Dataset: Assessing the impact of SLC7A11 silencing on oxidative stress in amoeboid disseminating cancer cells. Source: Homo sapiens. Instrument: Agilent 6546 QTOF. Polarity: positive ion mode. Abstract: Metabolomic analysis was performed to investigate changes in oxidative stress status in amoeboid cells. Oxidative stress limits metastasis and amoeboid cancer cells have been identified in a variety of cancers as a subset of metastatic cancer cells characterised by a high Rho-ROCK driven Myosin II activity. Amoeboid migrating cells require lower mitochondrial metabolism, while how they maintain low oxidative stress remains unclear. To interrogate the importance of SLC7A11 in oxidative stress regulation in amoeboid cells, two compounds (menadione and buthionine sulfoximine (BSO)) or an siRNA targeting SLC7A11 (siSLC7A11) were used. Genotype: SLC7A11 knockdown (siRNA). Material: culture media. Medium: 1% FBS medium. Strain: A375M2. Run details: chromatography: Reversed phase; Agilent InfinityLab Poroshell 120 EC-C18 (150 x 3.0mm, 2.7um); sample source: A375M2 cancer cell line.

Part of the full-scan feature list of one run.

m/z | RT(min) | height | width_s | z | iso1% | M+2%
399.111 | 8.01 | 1.2e4 | 16 | - | - | -
556.167 | 8.01 | 1.1e4 | 11 | - | - | -
242.915 | 8.01 | 1.0e4 | 13 | - | - | -
204.039 | 8.01 | 9.7e3 | 16 | - | - | -
417.941 | 8.01 | 9.1e3 | 12 | - | - | -
531.083 | 8.01 | 8.1e3 | 11 | - | - | -
589.033 | 8.01 | 7.9e3 | 4 | - | - | -
540.191 | 8.01 | 7.8e3 | 6 | - | - | -
545.071 | 8.01 | 7.2e3 | 10 | - | - | -
611.017 | 8.01 | 7.2e3 | 8 | - | - | -
190.016 | 8.01 | 6.9e3 | 12 | - | - | -
584.168 | 8.01 | 6.8e3 | 8 | - | - | -
456.824 | 8.01 | 6.5e3 | 3 | - | - | -
423.957 | 8.01 | 6.4e3 | 11 | - | - | -
385.998 | 8.01 | 6.1e3 | 10 | - | - | -
299.059 | 8.01 | 6.0e3 | 17 | - | - | -
375.114 | 8.01 | 6.0e3 | 9 | - | - | -
220.933 | 8.03 | 1.7e4 | 16 | - | - | -
445.122 | 8.03 | 1.2e4 | 4 | - | - | -
564.152 | 8.03 | 7.1e3 | 6 | - | - | -
396.895 | 8.03 | 6.0e3 | 17 | - | - | -
423.140 | 8.05 | 4.5e4 | 5 | - | - | -
258.071 | 8.05 | 4.0e4 | 6 | - | - | -
483.188 | 8.05 | 3.1e4 | 4 | - | - | -
198.951 | 8.05 | 2.7e4 | 20 | - | - | -
456.006 | 8.05 | 2.2e4 | 5 | - | - | -
407.163 | 8.05 | 2.1e4 | 4 | - | - | -
142.085 | 8.05 | 1.6e4 | 5 | - | - | -
160.095 | 8.05 | 1.4e4 | 4 | - | - | -
116.033 | 8.05 | 1.3e4 | 5 | - | - | -
156.100 | 8.05 | 1.1e4 | 7 | - | - | -
505.170 | 8.05 | 8.9e3 | 3 | - | - | -
471.972 | 8.05 | 8.5e3 | 5 | - | - | -
202.923 | 8.05 | 7.5e3 | 17 | - | - | -
440.037 | 8.05 | 7.4e3 | 5 | - | - | -
631.966 | 8.05 | 6.8e3 | 5 | - | - | -
113.059 | 8.05 | 6.7e3 | 5 | - | - | -
374.914 | 8.05 | 6.1e3 | 15 | - | - | -
128.001 | 8.06 | 1.8e4 | 5 | - | - | -
653.133 | 8.06 | 1.7e4 | 3 | - | - | -
418.048 | 8.06 | 1.4e4 | 5 | - | - | -
224.087 | 8.06 | 1.4e4 | 6 | - | - | -
320.119 | 8.06 | 9.9e3 | 8 | - | - | -
609.987 | 8.06 | 9.4e3 | 5 | - | - | -
869.197 | 8.06 | 6.4e3 | 6 | - | - | -
710.072 | 8.08 | 3.4e4 | 5 | 1 | 19 | -
261.088 | 8.08 | 2.9e4 | 10 | - | - | -
753.219 | 8.08 | 2.2e4 | 5 | 1 | 30 | -
158.959 | 8.08 | 2.0e4 | 7 | - | - | -
411.220 | 8.08 | 1.9e4 | 7 | - | - | -
150.076 | 8.08 | 1.6e4 | 4 | - | - | -
296.131 | 8.08 | 1.0e4 | 9 | - | - | -
886.032 | 8.08 | 8.0e3 | 4 | - | - | -
204.037 | 8.08 | 7.6e3 | 4 | - | - | -
355.083 | 8.08 | 7.4e3 | 5 | - | - | -
230.059 | 8.08 | 6.3e3 | 20 | - | - | -
371.200 | 8.08 | 6.1e3 | 5 | - | - | -
540.127 | 8.10 | 2.4e4 | 5 | - | - | -
517.143 | 8.10 | 2.1e4 | 5 | - | - | -
991.320 | 8.10 | 1.9e4 | 4 | 1 | 35 | -
118.919 | 8.10 | 1.8e4 | 6 | - | - | -
260.089 | 8.10 | 1.4e4 | 24 | - | - | -
716.088 | 8.10 | 1.3e4 | 5 | - | - | -
1013.299 | 8.10 | 1.2e4 | 4 | - | - | -
732.052 | 8.10 | 1.2e4 | 5 | - | - | -
694.102 | 8.10 | 1.2e4 | 5 | - | - | -
350.095 | 8.10 | 1.1e4 | 6 | - | - | -
176.970 | 8.10 | 1.1e4 | 6 | - | - | -
1029.266 | 8.10 | 8.4e3 | 4 | - | - | -
433.202 | 8.10 | 8.0e3 | 6 | - | - | -
556.093 | 8.10 | 7.8e3 | 4 | - | - | -
562.109 | 8.10 | 7.6e3 | 4 | - | - | -
658.216 | 8.10 | 7.6e3 | 5 | - | - | -
366.120 | 8.10 | 6.2e3 | 4 | - | - | -
100.038 | 8.10 | 6.0e3 | 6 | - | - | -
110.059 | 8.11 | 3.4e4 | 5 | - | - | -
262.039 | 8.11 | 3.0e4 | 5 | - | - | -
101.070 | 8.11 | 2.7e4 | 5 | - | - | -
847.215 | 8.11 | 2.6e4 | 7 | 1 | 38 | -
376.143 | 8.11 | 2.6e4 | 10 | 1 | 21 | -
490.111 | 8.11 | 2.5e4 | 3 | - | - | -
114.090 | 8.11 | 2.2e4 | 5 | - | - | -
181.096 | 8.11 | 2.2e4 | 5 | - | - | -
339.087 | 8.11 | 2.0e4 | 4 | - | - | -
141.101 | 8.11 | 1.7e4 | 4 | - | - | -
115.086 | 8.11 | 1.4e4 | 5 | - | - | -
110.095 | 8.11 | 1.4e4 | 4 | - | - | -
424.112 | 8.11 | 9.8e3 | 6 | - | - | -
907.240 | 8.11 | 8.2e3 | 7 | 1 | 49 | -
167.116 | 8.11 | 6.7e3 | 4 | - | - | -
454.125 | 8.11 | 6.5e3 | 4 | - | - | -
244.029 | 8.11 | 6.2e3 | 4 | - | - | -
478.153 | 8.13 | 3.5e4 | 6 | 1 | 22 | -
474.087 | 8.13 | 3.5e4 | 3 | - | - | -
170.116 | 8.13 | 2.2e4 | 4 | - | - | -
233.057 | 8.13 | 1.4e4 | 7 | - | - | -
392.148 | 8.13 | 9.7e3 | 4 | - | - | -
197.987 | 8.13 | 7.3e3 | 5 | - | - | -
203.063 | 8.15 | 4.3e4 | 20 | - | - | -
383.189 | 8.15 | 3.9e4 | 5 | 1 | 21 | -
